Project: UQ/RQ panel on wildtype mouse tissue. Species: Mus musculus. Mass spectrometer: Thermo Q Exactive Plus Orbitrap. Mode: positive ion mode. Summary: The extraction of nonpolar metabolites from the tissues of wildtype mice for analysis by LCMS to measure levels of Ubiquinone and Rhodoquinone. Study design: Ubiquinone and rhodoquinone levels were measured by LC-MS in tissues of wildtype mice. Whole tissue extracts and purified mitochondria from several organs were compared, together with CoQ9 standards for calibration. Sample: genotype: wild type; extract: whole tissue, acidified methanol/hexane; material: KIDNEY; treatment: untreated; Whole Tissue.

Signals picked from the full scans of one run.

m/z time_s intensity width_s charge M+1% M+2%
621.443 334 3.5e4 10 - - -
794.609 334 2.5e4 7 - - -
716.433 334 1.9e4 6 - - -
790.697 335 4.8e4 6 1 55 -
933.680 335 3.5e4 2 - - -
734.567 335 2.5e4 66 - - -
856.730 335 2.4e4 12 - - -
686.414 335 2.2e4 7 - - -
953.723 335 2.1e4 2 - - -
811.616 335 4.8e4 9 - - -
975.739 335 4.7e4 8 1 73 38
786.619 335 3.7e4 51 1 78 -
865.655 336 6.1e4 9 - - -
877.748 336 4.4e4 6 - - -
957.660 336 4.0e4 12 1 62 65
955.712 336 1.9e4 9 - - -
760.595 336 4.3e4 55 - - -
785.602 336 4.3e4 7 - - -
764.678 336 4.3e4 6 1 52 -
786.619 336 3.6e4 7 1 80 -
991.716 336 3.0e4 10 1 83 -
931.655 336 2.9e4 3 - - -
769.643 336 2.5e4 4 - - -
622.653 337 3.0e4 6 1 43 -
851.745 337 2.8e4 8 - - -
908.722 337 2.6e4 4 - - -
970.790 338 5.5e4 5 1 75 -
839.663 338 3.8e4 5 - - -
850.761 338 3.4e4 14 - - -
702.520 338 2.3e4 12 - - -
668.620 338 1.9e4 17 - - -
943.692 338 4.6e4 6 - - -
965.691 338 3.9e4 4 - - -
860.741 338 3.2e4 10 - - -
966.682 338 2.7e4 7 - - -
723.507 338 2.7e4 20 - - -
905.639 338 1.9e4 13 - - -
764.523 339 5.7e4 90 1 58 -
834.728 339 4.7e4 4 1 52 -
950.737 339 3.7e4 6 - - -
906.781 339 3.1e4 6 - - -
861.733 339 2.2e4 5 - - -
751.532 339 1.8e4 19 - - -
940.760 339 6.0e4 9 - - -
953.723 339 3.6e4 7 - - -
808.579 339 3.6e4 20 - - -
602.523 339 3.6e4 13 - - -
969.714 339 3.5e4 4 - - -
810.587 339 2.9e4 8 - - -
788.521 339 2.9e4 25 - - -
759.585 339 2.3e4 7 - - -
733.559 339 1.8e4 7 - - -
857.775 340 5.6e4 9 1 47 -
840.762 340 3.2e4 9 - - -
788.502 340 3.1e4 8 - - -
646.644 340 2.1e4 10 - - -
688.525 341 3.6e4 270 - - -
642.514 341 3.2e4 58 - - -
852.609 341 3.0e4 4 - - -
929.767 341 2.3e4 6 - - -
664.637 341 2.2e4 7 - - -
704.519 341 2.0e4 50 - - -
958.849 341 1.8e4 6 - - -
942.826 341 5.3e4 6 1 65 -
638.649 341 2.0e4 17 - - -
863.763 342 5.2e4 5 - - -
972.834 342 3.8e4 9 1 74 -
617.520 342 3.3e4 8 1 42 -
664.656 342 2.2e4 7 - - -
629.500 342 1.9e4 45 - - -
793.591 343 4.0e4 62 - - -
748.549 343 2.5e4 62 - - -
796.673 343 2.2e4 6 - - -
782.570 343 2.2e4 31 - - -
977.746 343 2.0e4 9 - - -
785.589 343 1.9e4 9 - - -
645.509 343 1.8e4 6 - - -
883.683 343 5.0e4 12 - - -
931.648 343 2.7e4 9 - - -
993.724 343 2.4e4 11 - - -
787.629 343 2.1e4 6 - - -
638.668 344 2.1e4 5 - - -
882.765 345 4.6e4 7 - - -
791.541 345 2.2e4 6 - - -
861.711 346 3.3e4 7 - - -
933.697 346 3.1e4 14 - - -
960.851 346 2.1e4 5 - - -
856.749 346 5.5e4 6 1 70 -
877.670 346 4.7e4 5 - - -
658.515 346 2.6e4 9 - - -
789.508 346 2.2e4 13 - - -
604.607 346 2.2e4 26 - - -
879.617 346 2.0e4 11 - - -
631.629 346 1.9e4 42 - - -
919.824 347 5.9e4 3 - - -
958.658 347 2.2e4 3 - - -
665.583 347 1.8e4 10 1 67 -
830.733 347 3.6e4 7 1 70 -
851.649 347 3.4e4 6 1 53 -
893.806 348 5.3e4 4 - - -
932.827 348 3.6e4 16 - - -
810.564 349 2.7e4 5 - - -
604.621 349 2.0e4 4 - - -
601.528 349 4.3e4 3 - - -
636.668 349 3.5e4 6 1 45 -
936.739 349 3.2e4 4 - - -
974.816 349 2.8e4 4 - - -
796.526 349 2.4e4 9 - - -
994.722 349 2.1e4 8 - - -
767.526 349 2.0e4 10 - - -
977.751 349 1.9e4 9 - - -
841.676 349 1.9e4 5 - - -
983.676 350 4.6e4 11 1 67 61
628.606 350 2.8e4 72 1 34 -
605.415 350 2.2e4 11 - - -
750.534 350 2.1e4 8 - - -
993.706 350 2.1e4 5 - - -
906.800 351 6.1e4 7 - - -
772.516 351 4.1e4 45 - - -
621.631 351 3.1e4 9 - - -
810.578 351 3.0e4 12 1 62 -
647.510 351 2.7e4 4 - - -
788.499 351 2.6e4 5 - - -
930.826 351 2.6e4 9 - - -
881.761 351 2.4e4 12 - - -
645.507 351 1.8e4 4 - - -
874.681 351 3.9e4 6 - - -
904.796 351 3.7e4 4 - - -
638.667 351 2.0e4 4 - - -
623.507 351 1.9e4 15 - - -
649.427 353 2.4e4 7 - - -
862.695 353 2.3e4 6 - - -
753.538 353 2.2e4 6 - - -
879.759 354 5.9e4 7 1 71 -
933.664 354 5.4e4 6 - - -
604.607 354 2.3e4 17 - - -
600.490 355 3.9e4 4 - - -
713.442 355 1.8e4 45 - - -
916.808 355 4.4e4 18 - - -
660.669 355 3.6e4 7 1 46 -
678.678 355 2.9e4 7 1 37 -
810.565 357 2.7e4 4 - - -
723.509 357 2.5e4 15 - - -
792.716 357 6.5e4 6 1 46 -
868.687 357 5.4e4 12 - - -
601.515 357 4.0e4 18 1 43 -
625.397 357 3.2e4 142 - - -
669.419 357 2.7e4 36 1 45 -
882.681 357 2.4e4 6 - - -
604.618 357 2.3e4 14 - - -
827.728 357 2.3e4 7 - - -
962.678 357 2.2e4 10 - - -
639.409 357 2.0e4 12 - - -
673.526 357 2.0e4 20 1 52 -
631.539 357 1.9e4 6 - - -
751.535 357 1.9e4 9 - - -
836.589 357 1.8e4 12 - - -
752.514 358 4.4e4 163 - - -
614.489 358 3.2e4 228 - - -
788.624 358 2.8e4 24 - - -
881.627 358 2.0e4 3 - - -
677.478 358 2.0e4 27 - - -
702.535 359 2.6e4 21 1 57 -
853.738 359 5.1e4 9 1 57 -
885.691 359 4.8e4 8 - - -
864.777 359 4.4e4 9 - - -
784.599 359 3.1e4 9 - - -
785.596 359 2.6e4 13 - - -
771.648 360 4.8e4 10 1 51 -
787.625 360 3.5e4 17 - - -
779.152 360 2.7e4 7 1 69 88
693.472 360 2.0e4 16 - - -
942.728 361 3.1e4 9 - - -
886.694 361 2.6e4 5 - - -
649.433 361 2.5e4 9 - - -
785.612 361 2.3e4 6 - - -
645.498 361 2.1e4 10 - - -
739.506 362 2.1e4 17 - - -
834.590 362 2.1e4 23 - - -
862.755 362 1.9e4 12 - - -
713.446 362 1.9e4 37 - - -
661.507 362 1.9e4 9 - - -
744.578 362 1.9e4 31 - - -
930.734 362 2.8e4 2 - - -
777.574 362 1.9e4 15 1 62 -
621.434 363 3.6e4 15 1 31 -
888.746 363 2.2e4 7 - - -
952.831 363 2.0e4 10 - - -
941.736 363 6.3e4 7 - - -
841.683 363 4.1e4 6 - - -
956.751 363 2.3e4 10 - - -
761.599 363 2.3e4 46 - - -
776.571 363 2.2e4 30 - - -
965.744 363 2.2e4 4 - - -
836.741 363 1.9e4 11 - - -
780.546 363 1.8e4 9 - - -
613.624 364 6.0e4 2 - - -
907.671 364 5.7e4 20 1 51 -
940.747 364 5.7e4 8 - - -
894.702 364 5.6e4 7 - - -
